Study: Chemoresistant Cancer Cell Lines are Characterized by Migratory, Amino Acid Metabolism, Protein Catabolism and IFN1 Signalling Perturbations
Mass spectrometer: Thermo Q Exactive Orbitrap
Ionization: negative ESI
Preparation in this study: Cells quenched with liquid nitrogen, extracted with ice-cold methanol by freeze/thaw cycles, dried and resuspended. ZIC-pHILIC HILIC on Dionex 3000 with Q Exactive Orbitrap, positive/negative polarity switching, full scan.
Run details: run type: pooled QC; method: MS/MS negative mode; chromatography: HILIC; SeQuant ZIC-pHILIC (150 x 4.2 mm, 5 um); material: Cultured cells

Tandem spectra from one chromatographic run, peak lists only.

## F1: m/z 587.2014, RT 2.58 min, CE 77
- 56.953 (9)
- 114.936 (20)
- 116.934 (12)
- 128.973 (9)
- 132.868 (14)
- 134.865 (100)
- 236.825 (13)

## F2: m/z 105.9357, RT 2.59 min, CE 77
- 63.962 (2)
- 77.216 (1)
- 105.936 (100)

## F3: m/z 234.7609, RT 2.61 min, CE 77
- 92.069 (2)
- 132.868 (19)
- 134.865 (100)
- 136.862 (52)

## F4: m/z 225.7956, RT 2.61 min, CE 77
- 81.034 (4)
- 83.050 (8)
- 123.902 (29)
- 125.900 (100)
- 126.903 (2)
- 127.897 (28)
- 134.865 (2)
- 225.795 (6)

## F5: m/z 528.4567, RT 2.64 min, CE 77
- 67.983 (3)
- 74.912 (3)
- 90.103 (4)
- 92.068 (22)
- 93.920 (4)
- 132.867 (100)
- 134.865 (69)
- 136.862 (9)
- 225.192 (4)
- 230.765 (5)
- 232.762 (9)
- 234.762 (4)
- 275.747 (4)
- 499.022 (4)

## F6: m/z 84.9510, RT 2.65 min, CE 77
- 52.961 (1)
- 68.956 (29)
- 84.951 (100)

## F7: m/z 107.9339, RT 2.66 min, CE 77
- 58.516 (3)
- 60.104 (2)
- 75.608 (2)
- 87.772 (3)
- 92.066 (5)
- 107.934 (100)

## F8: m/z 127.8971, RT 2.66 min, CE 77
- 85.030 (4)
- 92.067 (4)
- 127.897 (100)

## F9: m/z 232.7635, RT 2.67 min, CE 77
- 92.066 (3)
- 132.868 (71)
- 134.865 (100)

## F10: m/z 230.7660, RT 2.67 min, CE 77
- 132.868 (100)
- 134.865 (3)

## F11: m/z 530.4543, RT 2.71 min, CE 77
- 55.979 (4)
- 92.066 (16)
- 113.005 (3)
- 132.868 (64)
- 134.865 (100)
- 136.862 (22)
- 167.932 (4)
- 232.762 (10)
- 234.760 (6)

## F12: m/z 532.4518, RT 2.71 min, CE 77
- 52.043 (6)
- 66.010 (6)
- 76.898 (5)
- 92.065 (22)
- 92.071 (17)
- 100.136 (7)
- 107.122 (7)
- 113.989 (6)
- 132.867 (39)
- 134.865 (100)
- 136.862 (44)
- 176.868 (6)

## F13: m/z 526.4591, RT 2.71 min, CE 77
- 51.003 (7)
- 75.012 (7)
- 92.066 (39)
- 115.874 (8)
- 132.868 (100)
- 134.865 (37)
- 230.765 (9)
- 278.339 (9)
- 428.934 (8)

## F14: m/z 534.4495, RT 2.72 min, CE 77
- 66.959 (22)
- 82.954 (100)
- 134.865 (6)
- 136.862 (4)

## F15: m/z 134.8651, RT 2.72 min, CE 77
- 99.997 (1)
- 134.865 (100)

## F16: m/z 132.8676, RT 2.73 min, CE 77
- 92.064 (1)
- 92.069 (1)
- 132.868 (100)

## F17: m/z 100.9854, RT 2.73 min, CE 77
- 56.996 (100)
- 60.993 (96)
- 61.988 (21)
- 84.951 (26)
- 89.992 (9)
- 92.067 (17)
- 92.924 (9)

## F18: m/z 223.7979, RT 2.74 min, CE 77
- 81.034 (4)
- 83.050 (5)
- 92.067 (4)
- 123.902 (100)
- 124.905 (2)
- 125.900 (97)
- 134.865 (3)
- 223.798 (7)

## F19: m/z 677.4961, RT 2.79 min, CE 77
- 81.034 (100)
- 83.050 (91)
- 114.936 (47)
- 182.831 (32)
- 208.103 (35)
- 352.263 (33)

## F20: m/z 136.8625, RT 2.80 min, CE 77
- 79.044 (1)
- 96.029 (1)
- 96.935 (1)
- 136.863 (100)

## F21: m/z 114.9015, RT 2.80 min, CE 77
- 67.014 (1)
- 92.067 (2)
- 96.927 (1)
- 97.931 (1)
- 114.901 (100)

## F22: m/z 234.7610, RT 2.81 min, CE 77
- 92.066 (3)
- 132.868 (17)
- 134.865 (100)
- 136.862 (45)

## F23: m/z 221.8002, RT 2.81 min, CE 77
- 123.902 (100)
- 132.868 (2)
- 221.800 (4)

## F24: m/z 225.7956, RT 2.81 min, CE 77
- 81.034 (5)
- 83.050 (7)
- 123.902 (25)
- 125.899 (100)
- 126.903 (2)
- 127.897 (26)
- 134.865 (2)
- 225.795 (6)

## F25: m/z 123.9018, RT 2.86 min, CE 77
- 82.954 (2)
- 84.951 (1)
- 123.902 (100)

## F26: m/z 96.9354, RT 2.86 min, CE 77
- 56.931 (1)
- 60.993 (13)
- 77.969 (1)
- 78.925 (13)
- 78.959 (3)
- 96.935 (100)

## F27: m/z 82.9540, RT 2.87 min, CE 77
- 66.959 (29)
- 82.954 (100)

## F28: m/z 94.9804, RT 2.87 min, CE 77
- 59.967 (4)
- 75.962 (6)
- 76.970 (100)
- 77.969 (6)
- 94.980 (46)

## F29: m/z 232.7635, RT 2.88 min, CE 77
- 132.868 (76)
- 134.865 (100)

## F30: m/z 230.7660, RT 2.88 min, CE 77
- 132.868 (100)
- 134.865 (2)

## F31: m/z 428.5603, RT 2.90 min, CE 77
- 60.052 (9)
- 86.123 (9)
- 92.070 (24)
- 112.942 (9)
- 132.868 (100)
- 134.866 (53)
- 134.874 (9)

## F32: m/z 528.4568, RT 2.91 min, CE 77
- 92.063 (7)
- 92.070 (12)
- 132.868 (100)
- 134.865 (84)
- 136.863 (9)
- 171.040 (3)
- 230.766 (4)
- 232.763 (7)

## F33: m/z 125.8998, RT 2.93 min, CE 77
- 92.067 (1)
- 93.085 (1)
- 125.900 (100)

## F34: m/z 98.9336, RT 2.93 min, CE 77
- 51.903 (1)
- 60.993 (10)
- 80.923 (9)
- 82.954 (4)
- 91.939 (1)
- 98.934 (100)

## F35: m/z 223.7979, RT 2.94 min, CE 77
- 81.034 (2)
- 83.050 (4)
- 92.068 (3)
- 123.902 (96)
- 124.905 (3)
- 125.899 (100)
- 134.865 (4)
- 223.798 (9)

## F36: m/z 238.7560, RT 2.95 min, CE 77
- 136.863 (100)
- 138.860 (69)

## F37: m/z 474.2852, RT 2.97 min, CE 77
- 62.964 (15)
- 78.959 (32)
- 79.958 (4)
- 92.067 (13)
- 114.936 (100)
- 116.934 (57)
- 123.902 (13)
- 125.899 (9)
- 173.097 (10)
- 189.128 (7)
- 203.868 (10)
- 205.159 (71)
- 205.866 (11)
- 206.163 (11)
- 214.833 (9)
- 457.250 (49)
- 458.254 (18)
- 474.286 (66)

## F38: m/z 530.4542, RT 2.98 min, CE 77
- 92.069 (16)
- 100.037 (5)
- 132.868 (81)
- 134.865 (100)
- 136.862 (34)
- 155.821 (5)
- 187.221 (4)

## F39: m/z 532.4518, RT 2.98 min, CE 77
- 71.022 (5)
- 92.067 (38)
- 132.867 (46)
- 134.865 (100)
- 136.863 (44)
- 147.824 (6)
- 239.243 (5)
- 380.958 (6)
- 423.975 (5)

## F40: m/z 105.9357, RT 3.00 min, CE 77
- 63.962 (2)
- 92.067 (1)
- 98.439 (1)
- 105.936 (100)

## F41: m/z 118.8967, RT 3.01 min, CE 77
- 60.053 (2)
- 100.926 (13)
- 101.924 (3)
- 118.897 (100)

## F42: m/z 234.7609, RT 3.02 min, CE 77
- 92.068 (3)
- 132.868 (18)
- 134.865 (100)
- 136.863 (44)
- 234.760 (2)

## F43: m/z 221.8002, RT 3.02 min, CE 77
- 123.902 (100)
- 132.867 (2)
- 221.800 (3)

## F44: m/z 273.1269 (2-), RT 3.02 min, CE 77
- 79.957 (38)
- 95.952 (6)
- 96.960 (100)
- 98.956 (5)
- 449.293 (8)

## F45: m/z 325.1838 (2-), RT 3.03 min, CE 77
- 79.957 (100)
- 92.069 (3)
- 93.034 (4)
- 119.050 (66)
- 120.053 (6)
- 123.902 (3)
- 125.900 (6)
- 170.004 (2)
- 183.012 (72)
- 184.015 (8)
- 197.027 (3)
- 216.009 (5)
- 223.798 (2)
- 225.795 (2)
- 261.087 (3)
- 268.095 (2)
- 325.184 (96)

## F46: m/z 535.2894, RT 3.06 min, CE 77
- 62.964 (5)
- 66.959 (21)
- 78.959 (7)
- 82.954 (100)
- 92.067 (6)
- 173.096 (4)
- 189.128 (3)
- 205.159 (22)
- 206.163 (3)
- 457.251 (18)
- 458.253 (6)
- 473.282 (80)
- 474.286 (27)

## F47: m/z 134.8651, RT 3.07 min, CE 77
- 134.865 (100)

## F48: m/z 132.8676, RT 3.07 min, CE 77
- 106.000 (1)
- 132.868 (100)

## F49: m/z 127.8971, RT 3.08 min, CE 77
- 81.022 (2)
- 85.030 (4)
- 97.946 (2)
- 107.936 (2)
- 127.897 (100)

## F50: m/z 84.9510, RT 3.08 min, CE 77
- 52.961 (2)
- 68.956 (30)
- 84.951 (100)

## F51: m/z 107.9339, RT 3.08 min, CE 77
- 52.148 (2)
- 52.240 (2)
- 53.883 (2)
- 55.542 (2)
- 55.581 (2)
- 62.339 (2)
- 80.940 (2)
- 92.066 (3)
- 107.934 (100)

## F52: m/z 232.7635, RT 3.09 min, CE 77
- 92.069 (4)
- 132.868 (81)
- 134.865 (100)
- 232.763 (2)

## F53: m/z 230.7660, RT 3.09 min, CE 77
- 132.868 (100)

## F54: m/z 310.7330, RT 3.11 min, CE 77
- 79.957 (100)
- 92.065 (2)
- 93.034 (4)
- 96.960 (2)
- 114.936 (97)
- 115.939 (3)
- 116.934 (3)
- 119.050 (47)
- 120.053 (3)
- 123.902 (50)
- 183.012 (81)
- 184.017 (5)
- 197.027 (4)
- 212.834 (55)
- 214.831 (2)
- 216.010 (4)
- 221.800 (6)

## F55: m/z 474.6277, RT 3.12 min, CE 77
- 62.964 (19)
- 78.959 (27)
- 92.065 (7)
- 114.936 (28)
- 116.934 (17)
- 125.900 (10)
- 173.097 (13)
- 189.128 (12)
- 205.159 (100)
- 205.867 (4)
- 206.162 (23)
- 214.832 (3)
- 235.052 (3)
- 267.115 (6)
- 443.238 (3)
- 457.251 (70)
- 458.253 (31)
- 459.256 (5)

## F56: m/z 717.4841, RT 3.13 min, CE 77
- 79.957 (53)
- 95.952 (9)
- 96.960 (100)
- 265.147 (35)
- 266.151 (4)

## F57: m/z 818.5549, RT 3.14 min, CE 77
- 71.014 (2)
- 78.959 (100)
- 92.070 (2)
- 125.001 (10)
- 152.996 (5)
- 253.217 (21)
- 254.219 (3)
- 255.233 (5)
- 279.233 (4)
- 281.248 (24)
- 282.251 (5)

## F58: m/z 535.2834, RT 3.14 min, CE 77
- 62.964 (5)
- 66.959 (9)
- 78.959 (13)
- 82.954 (34)
- 173.097 (4)
- 189.127 (3)
- 205.159 (30)
- 206.163 (4)
- 457.250 (23)
- 458.254 (8)
- 473.282 (100)
- 474.285 (40)

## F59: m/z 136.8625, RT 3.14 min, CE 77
- 80.101 (1)
- 136.862 (100)

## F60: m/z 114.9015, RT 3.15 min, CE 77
- 62.998 (1)
- 68.996 (1)
- 71.968 (1)
- 92.066 (1)
- 97.931 (1)
- 99.986 (1)
- 114.901 (100)

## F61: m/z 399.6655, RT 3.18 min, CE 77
- 60.993 (6)
- 79.957 (7)
- 92.068 (4)
- 96.960 (3)
- 114.936 (50)
- 123.902 (13)
- 183.012 (4)
- 203.868 (24)
- 212.834 (22)
- 283.264 (100)
- 301.766 (4)
- 323.295 (5)
- 324.297 (2)
- 339.199 (6)

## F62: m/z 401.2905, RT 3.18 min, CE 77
- 79.957 (5)
- 92.068 (2)
- 114.936 (57)
- 116.934 (13)
- 123.902 (12)
- 125.900 (4)
- 183.011 (3)
- 203.869 (21)
- 205.867 (14)
- 212.834 (15)
- 214.832 (16)
- 283.264 (100)
- 284.267 (23)
- 303.764 (3)
- 339.199 (5)

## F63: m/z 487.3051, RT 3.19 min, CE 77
- 50.061 (5)
- 54.956 (5)
- 78.959 (6)
- 79.957 (100)
- 80.965 (79)
- 92.064 (8)
- 92.070 (10)
- 114.936 (50)
- 123.901 (11)
- 203.868 (14)
- 212.833 (9)
- 397.130 (7)
- 406.961 (37)
- 426.968 (13)

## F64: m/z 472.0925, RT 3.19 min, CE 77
- 62.964 (10)
- 78.959 (25)
- 79.957 (3)
- 89.941 (5)
- 91.939 (3)
- 92.065 (6)
- 114.936 (25)
- 116.934 (5)
- 123.902 (27)
- 125.900 (30)
- 173.097 (16)
- 189.129 (11)
- 205.159 (100)
- 235.052 (3)
- 267.116 (4)
- 443.235 (6)
- 457.250 (89)
- 458.259 (3)

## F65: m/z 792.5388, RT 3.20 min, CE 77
- 71.014 (3)
- 78.959 (100)
- 92.066 (3)
- 125.001 (10)
- 152.996 (4)
- 227.201 (7)
- 253.217 (20)
- 254.220 (4)
- 255.233 (16)
- 256.237 (3)
- 281.248 (6)

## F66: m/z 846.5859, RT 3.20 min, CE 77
- 71.014 (3)
- 78.959 (100)
- 125.001 (13)
- 152.995 (6)
- 163.016 (2)
- 281.248 (59)
- 282.251 (12)

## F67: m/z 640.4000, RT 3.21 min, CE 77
- 79.957 (63)
- 95.952 (10)
- 96.960 (100)
- 265.147 (38)
- 266.151 (5)
- 281.248 (4)
- 283.264 (45)

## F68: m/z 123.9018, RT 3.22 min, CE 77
- 61.022 (1)
- 70.444 (1)
- 92.369 (1)
- 102.783 (1)
- 113.282 (1)
- 123.902 (100)

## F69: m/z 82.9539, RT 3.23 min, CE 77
- 66.959 (29)
- 82.954 (100)

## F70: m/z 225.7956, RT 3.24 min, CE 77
- 81.034 (3)
- 83.050 (5)
- 123.902 (23)
- 125.900 (100)
- 127.897 (24)
- 225.795 (5)

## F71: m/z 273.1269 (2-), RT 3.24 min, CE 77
- 79.957 (37)
- 95.952 (5)
- 96.960 (100)
- 98.956 (4)
- 449.294 (7)
- 450.297 (2)

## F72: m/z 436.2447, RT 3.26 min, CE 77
- 60.993 (12)
- 61.988 (4)
- 80.940 (9)
- 96.960 (3)
- 232.108 (11)
- 283.265 (3)
- 289.178 (2)
- 290.186 (5)
- 316.165 (2)
- 319.208 (3)
- 374.244 (100)
- 375.247 (29)

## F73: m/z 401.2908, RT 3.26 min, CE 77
- 79.957 (2)
- 114.936 (49)
- 116.934 (10)
- 123.902 (11)
- 125.900 (4)
- 203.869 (18)
- 205.867 (10)
- 212.834 (12)
- 214.832 (12)
- 283.264 (100)
- 284.267 (24)
- 303.765 (3)

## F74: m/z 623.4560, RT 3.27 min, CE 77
- 78.959 (3)
- 79.957 (70)
- 92.065 (3)
- 95.952 (10)
- 96.960 (100)
- 114.936 (4)
- 116.934 (2)
- 265.147 (37)
- 266.151 (6)
